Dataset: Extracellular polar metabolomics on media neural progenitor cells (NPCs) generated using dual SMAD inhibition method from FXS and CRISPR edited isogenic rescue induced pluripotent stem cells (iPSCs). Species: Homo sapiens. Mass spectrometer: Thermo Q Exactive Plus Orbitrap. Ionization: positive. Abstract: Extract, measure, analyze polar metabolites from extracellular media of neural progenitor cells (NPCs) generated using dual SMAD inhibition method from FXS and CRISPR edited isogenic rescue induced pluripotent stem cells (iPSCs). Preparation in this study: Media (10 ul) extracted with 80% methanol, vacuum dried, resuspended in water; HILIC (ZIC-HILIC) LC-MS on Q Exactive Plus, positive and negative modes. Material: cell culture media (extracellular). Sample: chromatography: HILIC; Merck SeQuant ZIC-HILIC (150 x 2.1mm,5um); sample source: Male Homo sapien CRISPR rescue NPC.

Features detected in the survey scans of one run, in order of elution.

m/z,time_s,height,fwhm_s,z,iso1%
205.108,87,3.8e4,19,-,-
225.131,88,9.1e4,56,-,-
182.165,88,5.4e4,71,-,-
147.076,88,5.4e4,30,-,-
235.080,88,4.4e4,23,-,-
353.145,90,5.8e4,16,-,-
124.042,90,4.3e4,29,-,-
118.082,91,1.2e5,26,-,-
216.066,91,6.6e4,14,-,-
222.123,91,6.4e4,23,-,-
142.106,91,6.2e4,22,-,-
122.077,91,6.1e4,40,-,-
178.108,91,5.4e4,20,-,-
113.090,91,5.2e4,19,-,-
123.078,91,4.3e4,19,-,-
192.009,92,5.5e4,36,-,-
204.138,94,1.4e5,40,-,-
339.311,94,1.3e5,42,-,-
210.196,94,7.4e4,72,-,-
248.113,94,5.7e4,13,-,-
156.138,94,4.8e4,13,-,-
205.064,94,4.7e4,13,-,-
388.341,94,4.4e4,23,-,-
218.092,94,4.0e4,14,-,-
219.106,94,4.0e4,17,-,-
239.248,95,6.4e4,61,-,-
157.045,95,6.4e4,43,-,-
170.092,95,5.8e4,29,-,-
123.067,95,5.5e4,61,-,-
184.144,95,5.0e4,36,-,-
268.119,95,4.9e4,17,-,-
196.080,95,4.8e4,40,-,-
91.055,97,3.1e5,52,-,-
141.139,97,6.4e4,102,-,-
161.128,97,4.6e4,52,-,-
238.199,98,1.5e5,45,-,-
199.217,98,1.3e5,25,-,-
118.091,98,1.1e5,63,-,-
421.173,98,8.3e4,45,-,-
82.066,98,7.0e4,52,-,-
150.112,98,6.9e4,33,-,-
236.103,98,6.7e4,10,-,-
147.092,98,6.6e4,56,-,-
71.061,98,6.5e4,72,-,-
175.108,98,6.3e4,69,-,-
97.029,98,5.8e4,26,-,-
154.050,98,5.5e4,65,-,-
191.092,98,4.7e4,16,-,-
213.113,98,4.3e4,9,-,-
111.067,98,3.7e4,14,-,-
137.071,100,2.3e5,71,-,-
211.180,100,1.5e5,27,-,-
178.133,100,1.1e5,52,-,-
160.901,100,6.7e4,25,-,-
179.119,100,6.1e4,32,-,-
141.051,100,5.7e4,55,-,-
163.050,100,5.6e4,48,-,-
134.118,100,5.5e4,10,-,-
228.134,100,5.0e4,13,-,-
100.040,100,4.7e4,32,-,-
104.037,100,4.5e4,9,-,-
223.165,100,4.5e4,9,-,-
237.123,100,4.1e4,19,-,-
207.157,100,4.0e4,10,-,-
184.181,100,4.0e4,17,-,-
150.055,101,6.8e4,75,-,-
140.071,103,1.1e5,13,-,-
186.076,103,7.1e4,102,-,-
339.373,103,5.8e4,48,-,-
234.185,103,5.1e4,14,-,-
192.088,104,5.8e4,23,-,-
663.453,104,4.9e4,25,-,-
284.197,104,4.5e4,13,-,-
150.077,105,2.3e5,26,-,-
118.082,105,9.3e4,12,-,-
136.056,105,6.7e4,9,-,-
119.118,105,5.3e4,17,-,-
478.974,105,4.8e4,6,-,-
182.190,107,8.7e4,40,-,-
136.067,107,6.4e4,10,-,-
146.165,107,6.0e4,35,-,-
153.077,107,5.3e4,17,-,-
384.582,108,1.2e5,7,3,97
178.131,108,9.2e4,58,-,-
491.796,108,6.5e4,6,-,-
702.213,110,1.9e5,12,1,57
434.780,110,1.6e5,9,-,-
350.206,110,9.6e4,6,-,-
351.243,111,1.9e5,9,3,90
389.253,111,1.6e5,9,3,78
334.478,111,1.6e5,7,-,-
290.189,111,1.4e5,9,-,-
628.194,111,1.2e5,7,-,-
294.861,111,1.1e5,6,-,-
441.788,111,9.5e4,6,-,-
629.195,111,9.0e4,6,-,-
502.316,113,2.5e5,10,-,-
507.365,113,1.9e5,7,-,-
371.101,113,1.5e5,7,-,-
554.176,113,9.7e4,7,-,-
